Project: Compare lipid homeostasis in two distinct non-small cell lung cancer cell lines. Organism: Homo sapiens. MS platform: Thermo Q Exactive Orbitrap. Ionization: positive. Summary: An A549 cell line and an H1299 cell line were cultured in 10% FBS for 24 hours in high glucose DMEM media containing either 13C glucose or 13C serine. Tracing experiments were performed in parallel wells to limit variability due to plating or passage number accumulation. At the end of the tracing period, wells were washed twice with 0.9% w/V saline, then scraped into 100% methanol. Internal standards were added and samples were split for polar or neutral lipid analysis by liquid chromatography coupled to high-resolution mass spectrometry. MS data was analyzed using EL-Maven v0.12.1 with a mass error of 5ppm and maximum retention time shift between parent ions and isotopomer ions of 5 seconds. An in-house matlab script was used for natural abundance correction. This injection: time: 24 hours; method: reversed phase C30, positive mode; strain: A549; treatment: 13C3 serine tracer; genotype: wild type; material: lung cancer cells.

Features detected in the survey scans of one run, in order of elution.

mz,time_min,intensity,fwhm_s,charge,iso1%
696.647,27.48,1.9e5,9,-,-
710.517,27.48,1.7e5,12,-,-
1021.830,27.48,1.7e5,7,-,-
862.858,27.48,1.5e5,8,-,-
415.332,27.49,1.6e5,12,-,-
788.723,27.50,2.9e5,84,-,-
695.644,27.53,4.0e5,31,-,-
897.654,27.53,2.8e5,12,-,-
791.734,27.53,2.2e5,18,-,-
593.569,27.53,1.9e5,14,-,-
709.613,27.53,1.7e5,3,-,-
443.183,27.53,1.6e5,26,-,-
652.642,27.53,1.6e5,8,-,-
492.404,27.55,2.7e5,37,-,-
851.620,27.55,2.2e5,14,-,-
651.641,27.55,2.2e5,25,-,-
577.949,27.55,2.0e5,11,-,-
999.924,27.55,1.5e5,10,-,-
996.913,27.56,2.8e5,16,-,-
847.655,27.56,2.4e5,55,-,-
1252.142,27.56,2.0e5,4,-,-
712.643,27.56,1.5e5,6,-,-
404.352,27.58,2.6e5,68,-,-
427.209,27.58,2.3e5,62,-,-
430.389,27.58,1.6e5,54,-,-
283.175,27.58,1.5e5,37,-,-
514.306,27.58,1.5e5,14,-,-
720.511,27.59,2.1e5,32,-,-
388.219,27.59,2.0e5,7,-,-
1040.968,27.62,1.7e5,9,-,-
312.253,27.63,2.0e5,102,-,-
281.247,27.63,1.6e5,21,-,-
412.290,27.63,1.4e5,8,-,-
694.496,27.65,2.3e5,26,-,-
309.227,27.66,2.4e5,45,-,-
609.593,27.66,1.9e5,98,-,-
695.694,27.66,1.9e5,32,-,-
297.082,27.66,1.7e5,17,-,-
542.338,27.66,1.6e5,13,-,-
1014.947,27.68,3.5e5,16,-,-
941.855,27.68,2.8e5,33,-,-
786.709,27.68,2.2e5,15,-,-
726.611,27.68,2.0e5,6,-,-
732.546,27.68,1.9e5,11,-,-
331.217,27.68,1.8e5,14,-,-
635.488,27.68,1.4e5,3,-,-
461.193,27.69,2.1e5,20,-,-
356.279,27.69,1.7e5,9,-,-
232.097,27.69,1.5e5,8,-,-
905.698,27.70,2.1e5,26,-,-
719.675,27.70,2.0e5,6,-,-
711.687,27.70,1.7e5,10,-,-
325.320,27.72,1.5e5,9,-,-
616.462,27.73,2.8e5,38,-,-
851.620,27.73,2.2e5,39,-,-
483.271,27.73,2.0e5,39,-,-
259.190,27.73,1.9e5,103,-,-
235.067,27.73,1.9e5,20,-,-
738.744,27.75,2.7e5,30,-,-
356.227,27.75,2.6e5,23,-,-
539.312,27.75,1.9e5,79,-,-
251.185,27.75,1.5e5,22,-,-
521.508,27.75,1.4e5,13,-,-
210.204,27.76,2.5e5,13,-,-
937.695,27.76,2.4e5,54,-,-
390.068,27.76,2.2e5,75,-,-
710.517,27.76,2.2e5,22,-,-
919.881,27.76,2.2e5,20,-,-
1021.831,27.76,2.2e5,35,-,-
815.735,27.76,2.1e5,14,-,-
297.290,27.76,1.9e5,23,-,-
716.639,27.76,1.9e5,6,-,-
705.661,27.76,1.9e5,6,-,-
390.227,27.76,1.5e5,13,-,-
370.351,27.77,1.9e5,15,-,-
478.403,27.77,1.7e5,7,-,-
381.384,27.77,1.6e5,26,-,-
820.712,27.77,1.6e5,9,-,-
577.950,27.77,1.5e5,15,-,-
284.266,27.77,1.4e5,20,-,-
463.389,27.79,4.5e5,256,-,-
555.252,27.79,1.9e5,8,-,-
621.602,27.79,1.5e5,22,-,-
490.384,27.80,2.8e5,13,-,-
548.929,27.80,2.6e5,9,-,-
777.688,27.80,1.6e5,7,-,-
815.779,27.82,2.2e5,14,-,-
554.348,27.82,1.9e5,36,-,-
421.322,27.83,2.9e5,11,-,-
417.377,27.83,2.4e5,44,-,-
473.159,27.83,1.8e5,13,-,-
349.237,27.83,1.6e5,25,-,-
797.687,27.85,3.6e5,79,-,-
679.670,27.85,3.1e5,31,-,-
801.727,27.85,2.9e5,44,-,-
777.720,27.85,2.4e5,35,-,-
772.693,27.85,2.3e5,74,-,-
763.704,27.85,2.3e5,37,-,-
615.487,27.85,2.2e5,9,-,-
791.735,27.85,2.1e5,8,-,-
